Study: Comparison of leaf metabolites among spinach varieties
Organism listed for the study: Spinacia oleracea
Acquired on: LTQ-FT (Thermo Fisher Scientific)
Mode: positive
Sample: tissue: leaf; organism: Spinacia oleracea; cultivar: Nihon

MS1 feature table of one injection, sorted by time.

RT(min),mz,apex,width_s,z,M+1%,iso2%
5.74,379.032,5.7e3,52,-,-,-
5.77,541.281,3.8e4,40,-,-,-
5.77,1219.562,7.9e3,27,-,-,-
5.77,812.382,3.8e3,17,-,-,-
5.80,359.751,1.2e4,21,-,-,-
5.80,1080.888,9.9e3,27,-,-,-
5.80,1360.763,8.4e3,30,-,-,-
5.83,304.637,9.7e3,8,-,-,-
5.83,611.271,6.9e3,35,-,-,-
5.88,553.583,5.2e3,54,-,-,-
5.88,812.449,3.9e3,13,-,-,-
5.91,405.700,3.7e3,16,-,-,-
5.93,547.935,1.1e4,23,-,-,-
5.93,1139.656,7.9e3,37,-,-,-
5.96,309.998,3.5e4,22,1,20,-
5.96,189.018,1.6e4,15,-,-,-
5.96,304.637,1.2e4,7,-,-,-
5.96,986.310,8.7e3,13,-,-,-
5.96,405.188,4.1e3,15,-,-,-
5.99,610.268,2.1e4,37,-,-,-
6.02,1254.536,5.1e3,15,-,-,-
6.05,309.998,3.2e4,8,1,21,-
6.05,405.460,1.1e4,25,-,-,-
6.05,984.314,1.1e4,12,-,-,-
6.05,405.218,4.1e3,15,-,-,-
6.10,541.616,1.5e4,37,-,-,-
6.10,376.002,2.9e3,17,-,-,-
6.13,188.020,2.1e4,12,-,-,-
6.13,609.243,9.9e3,10,-,-,-
6.13,570.815,3.7e3,13,-,-,-
6.16,540.937,1.9e4,8,-,-,-
6.35,381.075,2.4e4,33,-,-,-
6.41,1198.412,3.1e4,14,-,-,-
6.41,705.184,2.8e4,16,-,-,-
6.41,847.292,2.0e4,16,-,-,-
6.46,800.302,3.7e4,12,-,-,-
6.52,342.139,3.7e4,10,-,-,-
6.52,204.086,3.6e4,7,-,-,-
6.55,363.068,3.4e4,12,-,-,-
6.55,525.121,2.4e4,12,-,-,-
6.55,1198.913,2.3e4,14,-,-,-
6.55,685.225,1.3e4,9,-,-,-
6.58,1369.466,3.5e4,16,-,-,-
6.58,360.142,2.9e4,23,-,-,-
6.58,685.253,1.9e4,16,-,-,-
6.61,204.087,3.6e4,21,-,-,-
6.61,222.097,2.8e4,7,-,-,-
6.61,249.206,2.6e4,12,-,-,-
6.61,846.307,8.0e3,17,-,-,-
6.64,380.032,3.3e4,14,-,-,-
6.64,875.271,2.1e4,14,-,-,-
6.64,723.166,1.5e4,17,-,-,-
6.69,864.319,4.1e4,8,-,-,-
6.69,287.119,2.3e4,10,-,-,-
6.69,381.071,2.0e4,24,-,-,-
6.69,629.221,1.8e4,10,-,-,-
6.72,263.016,4.0e4,8,-,-,-
6.72,704.212,3.4e4,14,-,-,-
6.72,533.155,2.2e4,10,-,-,-
6.72,235.165,1.3e4,9,-,-,-
6.75,702.241,1.8e4,17,-,-,-
6.75,294.264,1.4e4,9,-,-,-
6.78,493.117,3.2e4,14,-,-,-
6.78,495.114,2.9e4,15,-,-,-
6.78,981.472,1.7e4,9,-,-,-
6.81,266.232,3.2e4,7,-,-,-
6.81,249.206,3.1e4,20,-,-,-
6.81,783.215,1.5e4,14,-,-,-
6.81,707.221,1.3e4,9,-,-,-
6.81,811.918,9.5e3,14,-,-,-
6.84,490.176,4.2e4,16,-,-,-
6.84,609.265,1.0e4,11,-,-,-
6.87,1101.694,2.4e4,6,-,-,-
6.97,1495.706,4.1e4,24,-,-,-
7.02,460.202,3.9e4,7,-,-,-
7.02,235.177,1.5e4,38,-,-,-
7.05,380.032,3.6e4,28,-,-,-
7.11,402.102,2.1e4,9,-,-,-
7.11,266.230,1.3e4,17,-,-,-
7.15,380.023,1.0e4,9,-,-,-
7.18,242.990,3.1e4,9,-,-,-
7.18,249.206,2.6e4,14,-,-,-
7.18,379.038,2.4e4,45,-,-,-
7.18,1102.697,1.9e4,28,-,-,-
7.21,237.060,2.4e4,6,-,-,-
7.21,723.193,2.2e4,11,-,-,-
7.23,266.232,4.0e4,17,-,-,-
7.23,564.176,2.8e4,11,-,-,-
7.23,493.116,2.2e4,26,-,-,-
7.26,495.113,2.5e4,19,-,-,-
7.29,236.183,2.6e4,12,-,-,-
7.29,394.334,1.3e4,29,-,-,-
7.29,540.182,9.2e3,9,-,-,-
7.31,702.265,2.8e4,28,-,-,-
7.34,249.206,2.2e4,12,-,-,-
7.38,810.397,1.6e4,15,-,-,-
7.44,210.060,2.0e4,5,-,-,-
7.44,376.042,1.4e4,26,-,-,-
7.47,150.058,4.3e4,6,-,-,-
7.47,360.142,1.6e4,32,-,-,-
7.47,191.085,1.4e4,8,-,-,-
7.47,609.265,1.4e4,55,-,-,-
7.47,224.185,1.3e4,63,-,-,-
7.47,143.117,1.3e4,14,-,-,-
7.49,609.261,1.8e4,29,-,-,-
7.52,811.916,1.7e4,31,-,-,-
7.54,402.087,2.9e4,9,-,-,-
7.61,377.041,2.7e4,37,-,-,-
7.61,573.105,2.0e4,25,-,-,-
7.64,249.206,2.0e4,15,-,-,-
7.64,361.153,1.8e4,23,-,-,-
7.67,423.017,4.2e4,14,-,-,-
7.67,575.092,2.7e4,10,-,-,-
7.67,801.306,1.0e4,29,-,-,-
7.67,557.029,7.0e3,9,-,-,-
7.78,423.017,4.2e4,9,-,-,-
7.78,404.034,2.4e4,14,-,-,-
7.78,394.335,1.2e4,30,-,-,-
7.80,807.061,2.3e4,30,-,-,-
7.80,438.980,1.4e4,32,-,-,-
7.80,188.019,7.6e3,27,-,-,-
7.85,249.206,2.5e4,24,-,-,-
7.85,744.201,1.2e4,16,-,-,-
7.88,266.232,3.5e4,13,-,-,-
7.88,500.047,2.0e4,24,-,-,-
7.88,596.061,1.1e4,16,-,-,-
7.91,404.034,2.1e4,16,-,-,-
7.91,479.079,1.7e4,32,-,-,-
7.91,308.021,1.6e4,25,-,-,-
7.93,234.061,1.6e4,26,-,-,-
7.93,906.928,1.3e4,55,-,-,-
7.93,402.079,4.9e3,30,-,-,-
7.96,615.034,3.2e4,36,-,-,-
7.96,377.041,2.7e4,18,-,-,-
7.96,599.057,1.8e4,34,-,-,-
7.96,198.185,1.4e4,41,-,-,-
7.96,407.030,1.0e4,21,-,-,-
7.96,791.083,6.9e3,11,-,-,-
7.96,552.164,5.8e3,20,-,-,-
7.99,379.038,2.2e4,44,-,-,-
8.02,231.993,6.2e3,9,-,-,-
8.06,143.118,1.3e4,24,-,-,-
8.06,378.043,6.7e3,25,-,-,-
8.06,609.299,5.3e3,24,-,-,-
8.09,266.232,4.3e4,18,-,-,-
8.09,308.021,1.7e4,20,-,-,-
8.09,557.029,9.5e3,27,-,-,-
8.09,383.066,8.3e3,16,-,-,-
8.12,207.159,6.0e3,19,-,-,-
8.15,294.264,1.3e4,43,-,-,-
8.15,195.087,8.7e3,50,-,-,-
8.15,810.934,7.0e3,22,-,-,-
8.18,324.207,1.0e4,25,-,-,-
8.18,159.112,7.6e3,19,-,-,-
8.18,377.035,4.7e3,21,-,-,-
8.23,232.521,9.6e3,11,-,-,-
8.23,394.324,7.4e3,16,-,-,-
8.23,403.091,5.0e3,19,-,-,-
8.28,906.427,1.4e4,51,-,-,-
8.30,377.041,3.0e4,22,-,-,-
8.30,540.946,1.9e4,34,-,-,-
8.30,810.435,6.7e3,9,-,-,-
8.33,381.079,1.9e4,30,-,-,-
8.36,236.184,1.7e4,44,-,-,-
8.36,376.043,1.1e4,13,-,-,-
8.36,159.113,9.6e3,18,-,-,-
8.39,224.185,1.2e4,29,-,-,-
8.39,394.329,9.6e3,33,-,-,-
8.44,230.990,2.1e4,24,-,-,-
8.44,325.113,6.8e3,19,-,-,-
8.49,377.041,2.9e4,27,-,-,-
8.49,249.206,2.3e4,16,-,-,-
8.49,304.641,7.2e3,35,-,-,-
8.49,383.065,5.6e3,13,-,-,-
8.52,551.350,9.8e3,12,-,-,-
8.52,1139.647,6.5e3,25,-,-,-
8.55,810.898,7.8e3,14,-,-,-
8.58,143.118,1.3e4,30,-,-,-
8.58,207.159,7.6e3,20,-,-,-
8.61,391.284,1.5e4,108,-,-,-
8.64,308.091,2.1e4,8,-,-,-
8.72,249.206,1.6e4,10,-,-,-
8.75,379.038,2.0e4,10,-,-,-
8.75,1120.726,7.0e3,61,-,-,-
8.75,810.934,6.7e3,24,-,-,-
8.77,541.281,9.2e3,14,-,-,-
8.87,308.091,3.1e4,15,-,-,-
8.87,204.086,5.5e3,17,-,-,-
8.87,360.154,3.5e3,19,-,-,-
8.94,224.185,1.4e4,27,-,-,-
8.94,198.185,1.3e4,10,-,-,-
8.94,382.029,7.4e3,25,-,-,-
8.97,218.066,8.3e3,43,-,-,-
9.00,210.061,2.4e4,17,-,-,-
9.00,230.990,1.3e4,10,-,-,-
9.00,324.207,1.1e4,77,-,-,-
9.00,785.311,8.6e3,43,-,-,-
9.00,188.019,8.3e3,19,-,-,-
9.03,249.206,2.0e4,65,-,-,-
9.03,236.184,1.9e4,30,-,-,-
